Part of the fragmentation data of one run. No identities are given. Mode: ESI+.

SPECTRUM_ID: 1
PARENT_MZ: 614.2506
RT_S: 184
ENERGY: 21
88.8759 -- 73.4
141.9246 -- 77.4
208.9874 -- 78.7
329.3608 -- 100.0
433.1549 -- 82.9
509.6685 -- 76.2
596.6151 -- 83.9

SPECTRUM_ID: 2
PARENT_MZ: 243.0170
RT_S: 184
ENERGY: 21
75.9127 -- 81.3
83.9905 -- 78.9
103.8631 -- 77.0
123.0088 -- 79.5
159.1714 -- 77.8
202.8771 -- 100.0

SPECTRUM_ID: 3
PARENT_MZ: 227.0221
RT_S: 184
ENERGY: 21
92.9302 -- 15.9
102.1278 -- 25.2
202.9212 -- 19.7
210.1855 -- 19.1
215.0398 -- 100.0

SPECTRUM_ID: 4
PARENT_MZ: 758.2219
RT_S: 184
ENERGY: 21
149.0447 -- 7.4
221.0842 -- 10.2
225.0428 -- 5.7
239.0946 -- 6.2
281.0508 -- 15.3
299.0617 -- 36.2
341.0174 -- 5.5
344.9760 -- 5.3
355.0687 -- 14.2
359.0272 -- 13.2
415.0362 -- 16.3
429.0872 -- 11.8
503.1069 -- 13.9
758.2211 -- 100.0

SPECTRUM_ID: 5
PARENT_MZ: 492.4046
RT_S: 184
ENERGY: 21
102.1277 -- 100.0
165.1772 -- 8.4
184.0737 -- 46.3

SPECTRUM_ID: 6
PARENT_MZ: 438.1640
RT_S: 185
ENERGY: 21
57.0048 -- 11.7
78.9172 -- 11.8
173.7972 -- 12.2
202.0775 -- 100.0
203.0851 -- 30.8
221.1359 -- 13.5
265.1987 -- 11.7

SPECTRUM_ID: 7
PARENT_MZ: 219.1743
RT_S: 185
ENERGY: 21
81.9216 -- 4.7
105.0980 -- 4.7
179.9698 -- 5.0
212.0200 -- 4.9
219.1740 -- 100.0

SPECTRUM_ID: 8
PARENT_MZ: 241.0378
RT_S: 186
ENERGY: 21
51.0279 -- 13.1
73.9750 -- 13.5
74.0630 -- 13.0
75.0255 -- 11.4
102.1278 -- 56.2
117.9074 -- 13.3
126.0936 -- 11.7
136.1696 -- 13.1
202.0779 -- 100.0
203.0845 -- 13.0

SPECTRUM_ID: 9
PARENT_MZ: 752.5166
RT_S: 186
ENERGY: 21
89.0599 -- 14.6
110.0178 -- 11.6
123.9108 -- 12.8
133.0862 -- 19.1
140.0699 -- 12.3
170.0710 -- 13.8
502.8521 -- 11.9
545.7145 -- 11.2
743.6028 -- 10.9
752.5151 -- 100.0

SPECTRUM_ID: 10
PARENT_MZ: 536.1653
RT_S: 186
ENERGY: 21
102.0426 -- 47.1
203.0851 -- 47.6
281.0521 -- 78.7
299.0613 -- 64.9
327.2296 -- 54.5
364.0781 -- 45.7
485.9973 -- 54.1
536.1626 -- 100.0

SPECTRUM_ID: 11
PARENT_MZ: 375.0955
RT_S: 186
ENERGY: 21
96.1191 -- 8.3
203.0852 -- 13.9
276.9867 -- 31.8
277.9828 -- 9.3
283.7848 -- 8.8
291.0020 -- 100.0
375.0971 -- 47.3

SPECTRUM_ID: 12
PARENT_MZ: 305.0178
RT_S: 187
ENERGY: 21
78.9007 -- 15.8
174.1031 -- 14.5
193.8758 -- 17.2
260.9916 -- 33.6
291.0017 -- 69.3
305.0173 -- 100.0

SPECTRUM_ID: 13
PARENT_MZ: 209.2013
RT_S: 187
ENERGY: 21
55.9697 -- 2.2
74.0949 -- 2.5
149.0233 -- 4.2
209.2014 -- 100.0

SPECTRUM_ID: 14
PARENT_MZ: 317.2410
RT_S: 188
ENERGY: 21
60.0341 -- 18.1
81.9904 -- 17.4
141.1300 -- 17.9
203.0855 -- 100.0
268.9451 -- 20.7

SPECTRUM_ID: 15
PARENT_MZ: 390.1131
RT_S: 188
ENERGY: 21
111.1397 -- 29.0
114.9667 -- 24.3
149.0235 -- 32.3
196.9443 -- 24.7
261.9648 -- 27.1
268.0965 -- 32.2
291.0010 -- 32.0
292.0024 -- 77.7
305.0160 -- 36.7
306.0179 -- 88.3
390.1132 -- 100.0

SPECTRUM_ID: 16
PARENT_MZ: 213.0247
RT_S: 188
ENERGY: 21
88.0756 -- 24.1
183.0145 -- 22.5
201.0244 -- 100.0

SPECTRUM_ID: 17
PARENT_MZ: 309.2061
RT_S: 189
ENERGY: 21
80.9479 -- 78.6
82.9449 -- 17.6
99.0950 -- 13.5
107.0192 -- 13.8
115.0392 -- 15.6
151.0168 -- 13.7
203.0857 -- 100.0
238.1357 -- 16.2
241.2802 -- 12.9
247.2893 -- 15.8
248.7674 -- 13.1
309.2057 -- 29.1

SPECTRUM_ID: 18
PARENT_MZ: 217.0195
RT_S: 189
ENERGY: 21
111.0441 -- 15.0
132.0928 -- 11.9
155.0703 -- 39.8
173.0812 -- 41.8
199.1887 -- 16.7
203.0042 -- 38.9
217.0196 -- 100.0

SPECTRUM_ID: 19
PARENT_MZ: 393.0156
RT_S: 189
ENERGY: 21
51.0380 -- 15.3
71.0856 -- 15.7
80.9477 -- 14.0
107.0988 -- 14.5
149.0234 -- 67.8
150.0267 -- 44.6
168.0379 -- 17.1
203.0855 -- 100.0
226.7700 -- 14.2
393.0148 -- 38.6

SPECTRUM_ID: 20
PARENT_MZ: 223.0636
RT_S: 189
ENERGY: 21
56.0084 -- 1.5
60.9135 -- 1.3
149.0163 -- 1.4
149.0234 -- 4.0
175.0554 -- 1.3
183.9969 -- 1.3
207.0326 -- 3.5
223.0637 -- 100.0

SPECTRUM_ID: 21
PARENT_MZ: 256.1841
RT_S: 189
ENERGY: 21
194.0092 -- 16.7
203.0850 -- 10.9
256.1842 -- 100.0

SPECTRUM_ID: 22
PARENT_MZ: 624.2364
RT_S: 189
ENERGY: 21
80.0326 -- 20.8
203.0853 -- 100.0
221.0848 -- 32.0
239.0945 -- 22.3
283.2220 -- 22.0
327.6731 -- 20.7
578.5684 -- 21.0
622.1398 -- 22.4
624.2354 -- 94.4

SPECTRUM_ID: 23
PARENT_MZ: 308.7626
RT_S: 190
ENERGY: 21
61.9992 -- 13.5
80.9478 -- 89.3
135.9407 -- 14.1
203.0849 -- 100.0
254.2360 -- 12.9
308.7610 -- 15.1

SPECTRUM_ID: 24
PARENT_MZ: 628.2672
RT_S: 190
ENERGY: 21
103.0061 -- 84.6
104.8770 -- 94.4
108.0306 -- 86.8
171.0688 -- 87.7
202.0874 -- 100.0
298.1251 -- 93.0
592.8649 -- 95.1

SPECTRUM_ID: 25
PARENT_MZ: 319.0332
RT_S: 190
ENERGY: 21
85.1072 -- 21.4
179.9679 -- 18.6
231.8952 -- 21.6
305.0178 -- 100.0
319.0338 -- 89.6

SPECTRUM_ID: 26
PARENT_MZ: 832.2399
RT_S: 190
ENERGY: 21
162.1520 -- 6.7
203.0851 -- 28.8
221.0845 -- 10.7
224.1353 -- 6.3
281.0519 -- 12.1
299.0616 -- 14.9
355.0698 -- 54.8
359.0282 -- 11.0
415.0371 -- 6.9
455.2423 -- 6.2
460.7137 -- 6.3
495.2615 -- 7.0
650.1851 -- 6.1
832.2402 -- 100.0

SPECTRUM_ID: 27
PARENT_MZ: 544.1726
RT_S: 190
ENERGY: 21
150.9823 -- 62.3
169.1145 -- 75.9
197.1320 -- 58.7
208.8182 -- 69.7
218.2785 -- 65.5
346.9730 -- 73.0
379.0012 -- 100.0
495.1202 -- 86.9

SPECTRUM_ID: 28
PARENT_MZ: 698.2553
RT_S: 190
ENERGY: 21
143.9942 -- 13.1
203.0855 -- 76.8
221.0720 -- 13.8
221.0848 -- 32.3
225.0431 -- 18.4
239.0947 -- 28.4
262.2852 -- 12.4
281.0523 -- 18.1
295.1027 -- 36.9
299.0615 -- 16.1
369.1208 -- 24.2
447.8062 -- 14.4
518.8251 -- 17.1
698.2545 -- 100.0

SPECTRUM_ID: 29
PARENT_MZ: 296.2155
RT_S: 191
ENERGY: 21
55.0076 -- 5.6
125.1073 -- 16.6
207.1858 -- 51.6
281.0520 -- 14.2
296.2155 -- 100.0

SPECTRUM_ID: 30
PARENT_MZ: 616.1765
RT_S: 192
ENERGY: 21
172.0229 -- 6.5
232.9861 -- 6.2
253.0859 -- 6.9
367.0822 -- 6.1
616.1763 -- 100.0

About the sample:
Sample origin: Homo sapiens; human cytomegalovirus
MS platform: Thermo Orbitrap Exploris 240
Sample: method: positive mode, reversed phase C18; treatment: HCMV infection with vehicle (water); material: cultured primary fibroblast cells; strain: primary human foreskin fibroblasts (HFF); time: 72 hours post infection; sample source: Primary human fibroblast cells (HFF)
Data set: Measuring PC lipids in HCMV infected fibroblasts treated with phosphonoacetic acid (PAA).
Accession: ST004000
